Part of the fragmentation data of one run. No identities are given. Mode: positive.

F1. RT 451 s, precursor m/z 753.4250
90.088 <55>
94.063 <105>
335.082 <50>
553.408 <48>
685.253 <57>
685.429 <1000>
686.439 <398>
687.425 <43>
711.398 <36>
712.385 <68>

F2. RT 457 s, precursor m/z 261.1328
134.067 <74>
146.066 <216>
147.063 <175>
161.054 <62>
175.064 <1000>
176.080 <68>
188.074 <169>
242.178 <68>
259.151 <110>

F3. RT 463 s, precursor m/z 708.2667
223.048 <36>
279.116 <40>
299.022 <35>
317.043 <71>
383.079 <59>
399.095 <28>
415.115 <47>
417.118 <29>
461.095 <31>
463.047 <29>
582.854 <25>
611.167 <37>
613.172 <25>
651.207 <125>
652.211 <26>
653.203 <79>
654.216 <29>
663.447 <37>
667.241 <1000>
667.751 <26>
668.239 <221>
668.747 <29>
669.236 <353>
669.780 <25>
670.232 <104>
671.224 <27>
685.245 <72>
687.256 <27>

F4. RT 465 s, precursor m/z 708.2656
226.955 <59>
279.114 <73>
299.027 <86>
315.058 <53>
317.034 <70>
333.058 <64>
383.080 <116>
384.081 <64>
399.112 <48>
403.100 <44>
433.119 <83>
434.125 <50>
461.072 <55>
477.155 <70>
495.256 <57>
551.334 <59>
651.195 <278>
652.204 <69>
653.211 <67>
654.201 <46>
663.455 <55>
667.236 <1000>
667.734 <55>
668.241 <354>
668.742 <46>
669.235 <538>
670.235 <69>
685.239 <70>

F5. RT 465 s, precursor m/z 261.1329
175.062 <894>
188.067 <1000>
246.120 <148>

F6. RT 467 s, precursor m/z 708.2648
215.141 <89>
255.036 <110>
298.905 <110>
317.044 <146>
321.124 <77>
334.041 <80>
335.060 <80>
343.053 <146>
383.086 <161>
415.091 <95>
417.139 <113>
435.133 <83>
463.071 <104>
495.271 <83>
551.329 <179>
553.323 <101>
607.394 <125>
651.203 <393>
653.185 <208>
663.466 <170>
664.460 <360>
665.463 <89>
667.236 <1000>
668.244 <220>
669.233 <428>
670.245 <98>
672.213 <98>
687.247 <134>

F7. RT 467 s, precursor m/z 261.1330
76.923 <126>
146.054 <189>
147.069 <359>
162.050 <157>
172.075 <201>
175.061 <1000>
176.068 <145>
188.067 <145>
217.100 <145>

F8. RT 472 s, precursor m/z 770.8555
90.979 <76>
158.966 <229>
226.950 <1000>
242.920 <55>
298.970 <87>
362.928 <276>
429.181 <61>
566.896 <84>
699.442 <61>

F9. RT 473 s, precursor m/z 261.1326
146.065 <769>
147.068 <244>
175.065 <1000>
176.070 <366>
186.088 <244>
188.066 <805>
233.116 <366>
244.114 <293>
259.159 <244>

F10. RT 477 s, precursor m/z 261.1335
132.081 <91>
146.058 <256>
147.072 <224>
148.076 <110>
159.070 <160>
175.061 <1000>
188.067 <608>
202.088 <110>

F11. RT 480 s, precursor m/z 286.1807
147.068 <108>
175.060 <757>
186.050 <443>
188.065 <470>
189.073 <130>
201.073 <189>
212.112 <146>
227.111 <195>
286.179 <1000>

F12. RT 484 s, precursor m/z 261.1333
146.056 <437>
147.067 <176>
148.066 <232>
162.056 <493>
175.064 <1000>
176.068 <310>
176.864 <204>
188.065 <169>

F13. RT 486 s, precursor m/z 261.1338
118.070 <256>
119.070 <524>
146.064 <256>
147.068 <792>
175.064 <964>
176.069 <427>
186.052 <281>
187.053 <256>
188.071 <1000>
189.076 <317>
261.136 <293>

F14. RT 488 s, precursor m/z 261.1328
119.077 <104>
146.050 <108>
147.069 <112>
162.058 <120>
172.076 <96>
175.063 <1000>
176.067 <116>
188.070 <196>
189.074 <80>

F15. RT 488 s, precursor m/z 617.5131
175.167 <88>
205.098 <114>
226.955 <70>
242.951 <92>
312.299 <88>
418.254 <96>
521.232 <81>
580.456 <70>
614.323 <81>
614.607 <55>
615.501 <140>
617.516 <1000>

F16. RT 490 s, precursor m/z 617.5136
226.947 <93>
240.946 <115>
309.341 <104>
343.228 <108>
366.899 <119>
459.325 <82>
615.472 <112>
617.511 <1000>

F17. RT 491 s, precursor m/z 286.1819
147.075 <142>
159.076 <131>
174.057 <205>
175.065 <665>
176.061 <119>
186.055 <557>
187.067 <97>
188.072 <142>
215.093 <193>
245.100 <188>
286.184 <1000>

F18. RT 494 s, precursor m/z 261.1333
146.062 <149>
147.069 <135>
162.054 <142>
165.149 <216>
175.063 <1000>
177.062 <128>
184.112 <189>
188.065 <230>
259.151 <128>

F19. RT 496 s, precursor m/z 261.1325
133.043 <225>
147.069 <208>
159.070 <158>
162.059 <183>
174.097 <175>
175.066 <1000>
176.069 <258>
186.069 <158>
188.070 <275>
202.061 <258>

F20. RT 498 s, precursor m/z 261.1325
146.057 <263>
158.057 <229>
175.061 <1000>
176.072 <415>
189.073 <407>
202.087 <229>
247.151 <195>
248.134 <161>
258.874 <119>

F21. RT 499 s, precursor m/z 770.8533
90.979 <43>
158.962 <102>
226.950 <1000>
227.948 <59>
294.941 <45>
295.936 <48>
362.928 <201>
430.909 <127>
431.906 <100>
438.182 <54>
485.370 <81>
702.454 <29>
727.483 <48>

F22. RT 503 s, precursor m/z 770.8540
158.967 <132>
226.953 <1000>
227.953 <49>
362.925 <215>
367.023 <58>
430.909 <215>
495.578 <92>
565.911 <86>
577.173 <169>
723.691 <89>
768.644 <61>

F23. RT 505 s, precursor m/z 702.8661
90.973 <26>
158.963 <236>
173.088 <33>
218.915 <47>
224.935 <25>
226.949 <1000>
227.950 <67>
234.158 <66>
294.941 <77>
362.928 <113>
420.248 <32>
430.913 <49>
565.105 <35>
644.349 <42>
662.205 <32>

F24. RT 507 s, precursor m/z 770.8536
90.976 <41>
122.094 <24>
123.103 <24>
141.093 <23>
158.963 <187>
159.963 <29>
189.161 <30>
221.166 <43>
226.951 <1000>
227.959 <23>
228.960 <38>
253.190 <29>
272.208 <24>
294.936 <67>
355.693 <50>
362.929 <219>
430.912 <180>
498.913 <20>
525.474 <52>
565.107 <21>
638.812 <21>
727.462 <22>
728.488 <40>
729.484 <34>

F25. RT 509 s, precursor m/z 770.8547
90.978 <94>
158.963 <340>
159.962 <24>
176.976 <31>
183.091 <32>
226.951 <1000>
227.954 <31>
237.153 <41>
260.145 <41>
286.181 <46>
294.933 <81>
296.001 <31>
362.928 <282>
363.927 <36>
372.735 <37>
430.908 <134>
458.425 <39>
488.394 <32>
498.898 <39>
504.900 <26>
566.888 <47>
567.913 <31>
727.466 <45>

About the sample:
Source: Pseudomonas aeruginosa
Instrument: microTOF LC
Preparation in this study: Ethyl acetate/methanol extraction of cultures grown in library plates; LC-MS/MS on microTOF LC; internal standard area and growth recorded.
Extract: ethyl acetate/methanol
Strain: PA14
Genotype: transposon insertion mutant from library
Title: P aeruginosa PA14 transposon library ethyl acetate/methanol extractions
Keywords: proteomics
